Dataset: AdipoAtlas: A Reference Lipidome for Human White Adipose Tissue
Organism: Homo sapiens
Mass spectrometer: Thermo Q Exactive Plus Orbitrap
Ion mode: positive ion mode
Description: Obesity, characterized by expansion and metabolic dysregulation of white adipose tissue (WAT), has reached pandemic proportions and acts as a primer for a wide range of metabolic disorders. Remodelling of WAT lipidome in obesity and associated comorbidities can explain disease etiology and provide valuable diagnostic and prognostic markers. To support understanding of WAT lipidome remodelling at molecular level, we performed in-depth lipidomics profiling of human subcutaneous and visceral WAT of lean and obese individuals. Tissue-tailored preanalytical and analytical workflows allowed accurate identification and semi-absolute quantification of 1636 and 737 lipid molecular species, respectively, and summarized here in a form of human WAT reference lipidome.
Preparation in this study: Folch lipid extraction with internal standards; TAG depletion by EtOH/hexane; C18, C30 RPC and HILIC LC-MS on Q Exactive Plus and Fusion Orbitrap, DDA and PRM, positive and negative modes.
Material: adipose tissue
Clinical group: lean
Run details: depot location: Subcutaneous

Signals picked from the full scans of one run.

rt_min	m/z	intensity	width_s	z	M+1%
18.61	100.076	7.2e6	2	-	-
18.64	158.027	1.3e7	3	-	-
18.65	702.543	7.6e6	10	1	45
18.68	158.027	1.4e7	2	-	-
18.69	636.556	4.4e7	10	1	41
18.69	601.519	7.4e6	9	-	-
18.70	615.496	3.3e7	15	1	41
18.70	611.544	2.4e7	12	1	21
18.70	641.511	2.3e7	11	1	44
18.71	752.558	1.9e7	10	1	49
18.74	100.076	8.0e6	15	-	-
18.76	746.606	3.0e7	16	1	44
18.77	720.590	1.1e7	17	1	43
18.77	772.622	9.3e6	12	1	51
18.85	144.982	7.3e6	63	-	-
18.90	770.605	2.4e7	20	1	49
18.90	796.621	8.4e6	20	1	54
18.94	100.076	6.7e6	9	-	-
18.94	728.558	6.1e6	11	1	44
18.99	158.027	1.4e7	18	-	-
18.99	216.085	9.3e6	64	-	-
19.05	833.650	6.4e6	11	1	53
19.07	158.027	1.5e7	5	-	-
19.09	811.668	2.5e7	15	-	-
19.11	812.671	1.3e7	16	-	-
19.11	814.631	1.2e7	14	1	55
19.14	759.637	4.9e7	12	1	47
19.14	781.619	8.7e6	15	1	50
19.16	158.027	1.5e7	8	-	-
19.20	788.616	1.3e8	16	1	49
19.20	763.603	1.1e7	16	1	27
19.22	762.600	2.6e7	16	-	-
19.22	790.622	1.6e7	17	1	19
19.22	810.597	1.4e7	21	1	46
19.28	785.652	1.3e7	17	1	51
19.34	100.076	7.0e6	23	-	-
19.36	216.085	9.3e6	5	-	-
19.50	100.076	6.3e6	5	-	-
19.55	216.085	1.0e7	16	-	-
19.57	100.076	6.8e6	2	-	-
19.60	638.571	1.1e8	10	-	-
19.60	617.511	5.3e7	14	1	42
19.60	603.534	3.6e7	7	1	44
19.60	643.527	3.4e7	13	1	41
19.60	642.585	2.5e7	9	1	23
19.60	646.537	2.0e7	13	1	37
19.60	640.577	1.2e7	9	-	-
19.60	799.668	6.3e6	16	1	54
19.60	577.519	9.4e7	8	1	41
19.60	342.299	6.4e6	9	-	-
19.61	339.289	2.3e7	9	1	23
19.61	606.544	2.3e7	7	1	39
19.61	313.273	1.7e7	10	1	21
19.61	551.503	1.5e7	9	1	40
19.62	639.575	4.4e7	9	-	-
19.62	158.027	1.5e7	2	-	-
19.62	595.529	7.2e6	9	1	34
19.63	612.556	1.6e8	10	1	40
19.63	641.581	6.5e7	9	-	-
19.63	586.540	1.4e7	11	1	38
19.63	100.076	6.8e6	5	-	-
19.67	158.027	1.5e7	5	-	-
19.67	216.085	9.6e6	22	-	-
19.70	100.076	6.5e6	3	-	-
19.73	578.587	2.9e7	9	1	41
19.79	100.076	7.5e6	7	-	-
19.85	158.027	1.4e7	6	-	-
19.89	772.621	1.1e7	18	1	47
19.93	158.027	1.5e7	3	-	-
19.99	158.027	1.5e7	4	-	-
20.05	158.027	1.6e7	8	-	-
20.05	216.085	1.0e7	9	-	-
20.08	813.684	1.7e8	13	1	52
20.09	835.665	3.2e7	15	1	50
20.09	100.076	8.1e6	90	-	-
20.24	158.027	1.6e7	8	1	7
20.30	787.668	9.1e7	12	1	49
20.35	809.650	1.7e7	16	1	52
20.36	158.027	1.5e7	3	-	-
20.46	158.027	1.5e7	3	-	-
20.50	158.027	1.6e7	2	-	-
20.53	158.027	1.5e7	2	-	-
20.56	815.700	6.1e6	12	1	56
20.58	158.027	1.6e7	6	-	-
20.61	654.615	1.1e7	10	1	46
20.62	632.634	3.3e7	10	1	47
20.71	158.027	1.6e7	8	-	-
20.73	645.542	1.1e7	9	1	42
20.73	640.587	7.8e6	10	1	43
20.78	216.085	1.0e7	36	1	12
20.79	214.090	2.3e8	310	-	-
20.81	606.618	1.8e7	10	1	44
20.88	670.610	6.8e6	10	1	48
20.90	802.687	9.0e6	17	-	-
20.94	214.090	2.1e8	6	-	-
20.96	801.684	1.7e7	17	-	-
20.99	158.027	1.4e7	5	-	-
21.12	214.090	2.2e8	7	-	-
21.15	144.982	7.6e6	110	-	-
21.16	214.090	2.3e8	4	-	-
